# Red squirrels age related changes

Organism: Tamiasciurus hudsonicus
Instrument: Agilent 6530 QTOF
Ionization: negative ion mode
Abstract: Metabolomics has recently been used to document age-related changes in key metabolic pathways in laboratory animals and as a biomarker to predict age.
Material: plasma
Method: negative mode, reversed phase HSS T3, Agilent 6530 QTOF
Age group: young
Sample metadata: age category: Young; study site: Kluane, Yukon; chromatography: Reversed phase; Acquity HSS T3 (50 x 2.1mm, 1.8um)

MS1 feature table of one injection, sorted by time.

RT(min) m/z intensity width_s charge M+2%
22.98 758.454 1.9e3 6 1 -
22.98 509.350 1.8e3 3 - -
22.98 385.257 1.7e3 5 - -
22.98 900.639 4.1e3 3 - -
22.98 153.869 3.8e3 4 - -
22.98 748.449 3.4e3 5 1 50
22.98 435.185 2.9e3 5 - -
22.98 657.399 2.6e3 4 - -
22.98 155.865 2.5e3 4 - -
22.98 427.180 2.1e3 3 - -
22.99 367.241 6.5e3 5 1 -
22.99 586.365 5.8e3 3 - -
22.99 710.462 3.6e3 5 - -
22.99 696.444 3.1e3 2 1 -
22.99 588.363 2.1e3 4 - -
22.99 450.164 1.9e3 5 - -
22.99 712.449 1.9e3 6 - -
22.99 464.182 1.6e3 5 - -
23.00 411.201 4.5e3 6 - -
23.00 399.251 3.8e3 2 - -
23.00 396.198 2.2e3 6 - -
23.00 411.118 2.0e3 6 - -
23.00 703.476 1.8e3 6 - -
23.01 410.178 6.4e3 6 - -
23.01 485.211 3.0e3 7 1 -
23.02 481.346 1.9e3 3 1 -
23.03 429.181 6.4e3 4 - -
23.03 479.195 2.3e3 8 - -
23.03 599.187 1.6e3 4 - -
23.03 613.414 5.8e3 3 1 -
23.03 393.290 4.2e3 6 1 -
23.03 379.157 3.2e3 14 - -
23.03 622.410 2.5e3 3 - -
23.04 678.452 3.8e3 5 1 -
23.05 337.234 6.3e3 3 1 -
23.05 442.203 4.9e3 3 - -
23.05 369.171 3.1e3 4 1 -
23.05 315.253 2.5e3 4 - -
23.05 666.446 2.3e3 3 - -
23.05 398.179 2.1e3 3 - -
23.05 405.224 1.9e3 4 - -
23.05 601.446 1.6e3 4 1 -
23.06 615.533 3.6e3 5 1 -
23.07 375.252 8.1e3 3 1 -
23.07 653.554 4.0e3 4 1 22
23.07 447.164 2.9e3 4 - -
23.07 704.469 2.6e3 3 - -
23.07 426.166 2.5e3 3 - -
23.07 365.224 2.4e3 3 - -
23.07 705.474 2.0e3 3 - -
23.07 433.212 1.9e3 5 - -
23.07 716.467 1.8e3 3 - -
23.07 717.466 1.8e3 3 1 55
23.08 480.219 6.9e3 4 1 -
23.08 445.177 3.6e3 3 1 -
23.08 343.242 3.1e3 3 - -
23.08 494.196 1.9e3 3 - -
23.08 436.192 2.5e3 3 - -
23.10 397.333 3.7e3 3 1 -
23.10 138.893 1.7e3 9 - -
23.11 492.353 2.8e3 3 1 -
23.11 192.929 2.2e3 12 - -
23.13 443.196 3.6e3 2 - -
23.13 424.203 2.1e3 4 - -
23.13 431.226 1.6e3 3 - -
23.13 468.218 3.9e3 3 1 -
23.13 610.410 3.3e3 3 1 -
23.13 363.252 3.3e3 4 - -
23.13 395.189 1.9e3 8 - -
23.14 102.946 2.2e3 13 - -
23.14 173.958 2.0e3 7 - -
23.16 459.330 2.6e3 3 - -
23.17 101.935 5.8e3 49 - -
23.17 377.282 5.8e3 3 1 51
23.17 215.032 4.2e3 6 - -
23.17 327.289 4.1e3 2 - -
23.17 119.908 3.8e3 6 - -
23.17 437.362 2.0e3 4 1 -
23.17 297.275 1.8e3 3 - -
23.18 98.939 2.3e3 17 - -
23.18 165.895 1.9e3 6 - -
23.18 163.898 5.0e3 5 - -
23.18 225.061 1.8e3 7 - -
23.18 483.330 1.8e3 7 1 -
23.18 121.905 1.6e3 5 - -
23.19 499.379 1.0e4 4 1 -
23.19 255.232 8.5e3 4 1 -
23.19 587.432 7.5e3 3 1 -
23.19 591.463 7.3e3 4 1 -
23.19 173.928 4.7e3 4 - -
23.19 129.937 3.8e3 5 - -
23.19 481.337 2.9e3 3 - -
23.19 115.921 2.4e3 10 - -
23.19 473.363 2.2e3 2 1 -
23.19 561.419 2.0e3 3 - -
23.19 527.394 1.6e3 3 - -
23.20 119.036 1.2e4 5 1 -
23.20 593.477 9.9e3 3 1 -
23.20 501.394 8.8e3 4 1 -
23.20 573.451 7.3e3 4 1 -
23.20 279.232 7.1e3 4 1 -
23.20 491.360 6.9e3 4 1 22
23.20 571.436 5.6e3 4 1 -
23.20 393.272 5.3e3 2 - -
23.20 282.252 4.7e3 3 - -
23.20 433.233 4.2e3 5 - -
23.20 575.465 4.0e3 4 1 -
23.20 577.481 4.0e3 3 - -
23.20 179.056 3.7e3 6 - -
23.20 475.377 3.2e3 6 - -
23.20 425.360 2.9e3 3 - -
23.20 624.427 2.5e3 3 - -
23.20 132.869 2.4e3 11 - -
23.20 451.370 2.4e3 4 - -
23.20 419.316 2.3e3 4 - -
23.20 161.045 2.3e3 5 - -
23.20 197.023 2.3e3 5 - -
23.20 563.427 1.9e3 4 - -
23.20 207.051 1.8e3 5 - -
23.20 607.455 1.6e3 3 - -
23.21 629.550 4.1e3 4 1 -
23.21 729.624 4.1e3 2 1 -
23.21 445.317 2.9e3 3 - -
23.21 463.327 2.6e3 4 1 -
23.21 442.237 2.2e3 5 - -
23.21 740.520 2.0e3 13 1 -
23.21 744.510 1.9e3 2 - -
23.22 708.463 1.1e4 3 1 22
23.22 932.750 1.1e4 3 1 29
23.22 470.198 7.8e3 4 1 14
23.22 659.434 4.1e3 5 1 96
23.22 601.207 2.7e3 6 1 -
23.22 587.197 2.3e3 3 - -
23.22 481.211 2.2e3 6 1 -
23.22 946.731 2.2e3 4 1 -
23.22 397.228 1.8e3 6 - -
23.23 446.190 9.5e3 4 - -
23.23 460.170 7.4e3 4 1 36
23.23 567.536 6.5e3 3 - -
23.23 669.461 4.6e3 5 1 62
23.23 448.188 4.6e3 4 1 -
23.23 684.457 3.9e3 3 1 51
23.23 409.137 2.7e3 5 - -
23.23 477.197 2.3e3 5 - -
23.23 762.476 1.8e3 4 - -
23.23 479.191 1.7e3 5 - -
23.23 907.727 5.3e3 3 1 59
23.23 725.493 4.7e3 4 1 -
23.23 428.189 4.5e3 4 - -
23.23 963.757 3.6e3 3 1 -
23.23 440.157 3.6e3 3 1 -
23.23 128.949 3.4e3 10 - -
23.23 719.474 3.4e3 4 1 -
23.23 957.737 3.1e3 3 1 20
23.23 647.476 3.1e3 3 - -
23.23 648.468 3.0e3 3 1 -
23.23 437.197 2.8e3 3 - -
23.23 889.754 2.4e3 3 - -
23.23 727.474 1.9e3 4 1 -
23.23 688.452 1.6e3 3 - -
23.24 895.770 5.3e3 3 1 17
23.24 666.454 4.9e3 3 1 29
23.24 487.231 4.1e3 4 1 -
23.24 411.202 2.6e3 4 - -
23.24 715.465 2.4e3 3 - -
23.24 481.208 2.3e3 7 - -
23.24 418.161 1.9e3 4 - -
23.26 413.134 2.8e3 7 - -
23.27 587.204 1.8e3 3 - -
23.28 431.195 9.9e3 4 1 -
23.30 720.499 4.0e3 3 - -
23.30 536.372 3.9e3 3 1 -
23.30 497.213 2.3e3 3 - -
23.31 746.516 1.0e4 3 1 23
23.31 409.206 7.4e3 3 1 16
23.31 447.183 7.0e3 4 - -
23.31 345.257 5.5e3 4 1 41
23.31 359.296 5.0e3 3 1 -
23.31 614.396 4.8e3 4 1 43
23.31 721.496 4.5e3 3 1 48
23.31 445.254 4.2e3 4 1 -
23.31 692.419 4.1e3 3 1 -
23.31 496.214 3.9e3 4 - -
23.31 355.285 3.9e3 3 1 -
23.31 472.207 3.1e3 4 1 49
23.31 627.223 2.3e3 3 1 -
23.31 711.461 2.2e3 3 1 76
23.31 513.245 2.2e3 4 - -
23.31 430.178 2.1e3 3 - -
23.31 702.489 2.0e3 3 - -
23.31 641.549 2.0e3 2 1 -
23.31 486.188 1.9e3 4 - -
23.31 760.490 1.9e3 2 - -
23.31 760.402 1.7e3 4 - -
23.31 888.701 1.6e3 3 - -
23.32 457.215 1.2e4 3 - -
23.32 449.179 5.3e3 4 1 27
23.32 438.208 5.1e3 4 - -
23.32 459.209 4.6e3 3 - -
23.32 367.238 4.2e3 3 1 36
23.32 507.228 1.9e3 3 - -
23.32 429.188 1.8e3 5 - -
23.32 613.220 1.7e3 4 - -
23.32 454.205 1.6e3 3 - -
23.35 173.925 3.2e3 3 - -
23.35 132.940 2.5e3 4 - -
23.35 102.948 2.4e3 5 - -
23.36 650.440 2.5e3 3 - -
23.38 589.448 6.0e3 3 1 -
23.38 470.233 2.2e3 3 - -
23.39 119.036 1.0e4 3 1 -
23.39 491.360 7.2e3 3 1 18
23.39 281.248 6.9e3 3 1 -
23.39 255.232 6.8e3 2 1 -
23.39 163.898 5.6e3 6 - -
23.39 279.232 4.8e3 3 1 -
23.39 573.452 4.1e3 3 1 -
23.39 553.426 3.8e3 3 1 -
23.39 391.288 3.5e3 3 1 -
23.39 575.465 3.4e3 2 1 -
23.39 355.320 3.3e3 3 - -
23.39 593.477 2.9e3 3 - -
23.39 481.330 2.9e3 5 1 48
23.39 369.332 2.6e3 2 - -
23.39 461.363 2.4e3 2 - -
23.39 397.333 2.1e3 4 - -
23.39 134.865 2.0e3 6 - -
23.39 449.313 2.0e3 4 1 -
23.39 161.046 1.9e3 4 - -
23.39 393.272 1.8e3 3 - -
23.39 419.314 1.7e3 3 - -
23.39 381.266 1.7e3 3 - -
23.40 393.169 2.2e3 3 - -
23.40 168.030 1.8e3 4 - -
23.43 763.560 1.6e3 3 - -
23.43 433.236 4.3e3 24 - -
23.43 335.295 1.8e3 4 - -
23.44 173.957 2.8e3 6 - -
23.44 457.234 2.8e3 20 - -
23.45 385.311 3.5e3 4 1 -
23.45 423.348 3.4e3 3 1 20
23.45 102.946 2.3e3 10 - -
23.46 595.289 1.1e4 14 1 10
23.46 148.932 1.6e3 5 - -
23.47 583.372 2.5e3 4 1 -
23.49 553.425 3.7e3 3 1 -
23.49 165.895 2.1e3 5 - -
23.49 242.943 1.7e3 49 - -
23.50 328.183 1.7e3 5 - -
23.51 716.487 2.4e3 3 1 -
23.52 638.438 1.8e3 5 1 -
23.52 323.295 1.8e3 5 - -
23.53 785.544 3.6e3 3 1 16
23.53 687.277 1.7e3 14 1 -
23.54 637.432 1.9e3 3 - -
23.54 627.405 1.8e3 3 - -
23.56 102.944 2.3e3 6 - -
23.57 136.893 4.6e3 43 - -
23.57 652.455 2.8e3 4 1 10
23.58 393.172 5.9e3 30 - -
23.58 761.542 1.9e3 4 1 34
23.58 857.518 3.4e3 29 - -
23.58 383.144 1.6e3 18 - -
23.60 311.291 1.7e3 4 - -
23.61 768.538 1.8e3 3 1 53
23.62 555.442 4.1e3 10 1 -
23.62 858.523 2.2e3 22 1 -
23.63 132.938 2.1e3 25 - -
23.66 430.195 2.9e3 4 - -
23.66 489.214 2.4e3 11 - -
23.66 412.224 1.8e3 3 - -
23.67 459.227 1.1e4 3 1 46
23.67 750.547 1.0e4 3 1 18
23.67 379.282 8.1e3 3 1 -
23.67 449.198 6.8e3 3 1 79
23.67 440.223 5.2e3 4 - -
23.67 498.230 4.4e3 4 1 -
23.67 749.545 3.9e3 4 - -
23.67 411.222 3.6e3 3 - -
23.67 474.221 3.4e3 4 1 46
23.67 347.271 3.3e3 3 - -
23.67 629.240 2.7e3 4 1 -
23.67 357.301 2.7e3 3 - -
23.67 447.269 2.7e3 4 - -
23.67 725.524 2.5e3 3 1 -
23.67 369.254 2.3e3 4 - -
23.67 439.171 2.3e3 4 - -
23.67 615.235 2.3e3 4 1 -
23.67 488.204 2.0e3 4 - -
23.67 453.191 1.8e3 2 - -
23.68 787.523 3.2e3 5 1 17
23.68 470.262 2.1e3 4 1 -
23.68 709.506 4.4e3 5 1 37
23.69 386.236 2.1e3 15 1 -
23.70 564.399 1.7e3 4 - -
23.71 642.425 4.4e3 4 1 34
23.71 367.217 1.7e3 20 - -
23.71 788.430 1.7e3 3 1 -
23.73 102.945 2.2e3 4 - -
23.73 134.865 2.3e3 9 - -
23.73 475.212 1.6e3 3 - -
23.73 466.238 1.6e3 3 1 -
23.74 510.266 6.1e3 3 1 15
23.75 718.504 2.1e3 3 - -
23.76 735.523 1.2e4 4 1 40
23.76 813.538 1.1e4 4 1 13
23.76 881.525 3.7e3 4 1 21
23.76 772.544 3.1e3 2 1 21
23.76 684.408 2.8e3 12 1 20
23.76 762.536 2.3e3 3 - -
23.76 871.509 1.8e3 4 - -
23.76 949.512 1.7e3 4 1 -
23.77 803.512 3.0e3 3 - -
23.78 822.530 6.1e3 5 1 -
23.78 348.946 2.7e3 8 - -
23.79 818.556 8.2e3 4 1 19
23.79 146.924 4.0e3 30 - -
23.79 148.931 2.0e3 22 - -
23.79 194.925 1.9e3 14 - -
23.80 765.576 9.3e3 4 1 14
23.80 507.273 2.6e3 9 - -
23.80 755.547 2.4e3 4 1 41
23.80 102.942 2.0e3 5 - -
23.80 808.523 1.6e3 2 1 63
23.81 192.928 3.8e3 24 - -
23.81 833.537 3.0e3 4 1 20
23.81 621.438 2.9e3 4 1 -
23.81 138.894 2.8e3 14 - -
23.82 611.411 3.0e3 4 1 41
23.82 760.559 2.5e3 4 1 -
23.82 750.530 2.4e3 3 1 47
23.82 132.936 1.6e3 4 - -
23.83 182.899 1.7e3 24 - -
23.86 723.522 9.8e3 4 1 43
23.86 801.538 8.4e3 4 1 13
23.86 763.560 5.5e3 4 1 -
23.86 791.509 3.0e3 4 1 45
23.86 859.506 1.9e3 4 - -
23.86 937.512 1.8e3 4 1 -
23.87 869.525 3.8e3 4 1 20
23.89 446.377 3.9e3 3 1 -
23.90 449.366 4.0e3 4 - -
23.90 118.925 2.2e3 5 - -
23.90 579.440 1.6e3 9 1 -
23.91 119.908 6.5e3 7 1 37
23.91 134.892 5.9e3 6 - -
23.91 798.529 4.3e3 9 1 22
23.91 132.869 2.6e3 46 - -
23.91 115.921 2.3e3 5 - -
23.91 102.945 2.1e3 4 - -
23.91 159.946 2.1e3 24 - -
23.91 866.519 1.6e3 6 1 -
23.92 173.926 8.7e3 12 - -
23.92 163.898 8.0e3 9 - -
23.92 145.926 3.3e3 6 - -
23.92 165.895 3.0e3 6 - -
23.92 132.937 2.8e3 4 - -
23.92 339.200 2.3e3 6 1 -
23.92 201.889 2.3e3 7 - -
23.92 307.193 2.1e3 4 - -
23.92 153.869 1.6e3 14 - -
23.92 215.033 1.6e3 18 - -
23.93 305.179 1.2e4 4 1 -
23.93 129.936 6.5e3 17 - -
23.93 591.394 6.2e3 3 1 -
23.93 160.841 3.2e3 4 - -
23.93 352.918 2.0e3 19 1 48
23.93 205.840 3.4e3 5 - -
23.93 134.865 3.0e3 5 - -
23.93 162.839 2.8e3 5 - -
23.93 207.836 2.2e3 5 - -
23.94 916.533 3.4e3 4 1 24
23.94 376.927 2.1e3 20 1 -
23.94 984.518 1.6e3 4 1 -
23.95 774.530 1.1e4 4 1 20
23.95 734.536 4.5e3 3 1 -
23.95 842.516 2.7e3 3 1 27
23.95 764.507 2.3e3 2 - -
23.95 838.519 2.2e3 8 1 54
23.95 565.368 1.6e3 4 - -
23.97 744.562 6.5e3 4 1 18
23.97 362.946 5.6e3 23 1 -
23.97 786.540 4.4e3 5 1 20
23.98 960.519 6.8e3 6 1 20
23.98 910.495 1.9e3 5 1 26
23.98 759.566 1.6e3 5 - -
23.99 882.504 4.4e3 6 1 51
23.99 736.503 2.7e3 5 - -
23.99 950.491 2.4e3 6 1 -
23.99 954.504 2.1e3 5 1 -
23.99 770.534 2.1e3 4 1 27
23.99 171.948 1.6e3 9 - -
24.02 174.956 5.2e3 81 - -
24.02 348.946 3.3e3 4 - -
24.02 428.188 2.1e3 9 1 -
24.02 180.973 1.7e3 66 - -
24.03 173.959 5.8e3 24 - -
24.03 203.972 3.6e3 9 - -
24.03 746.537 1.9e3 3 - -
24.03 207.923 2.6e3 24 - -
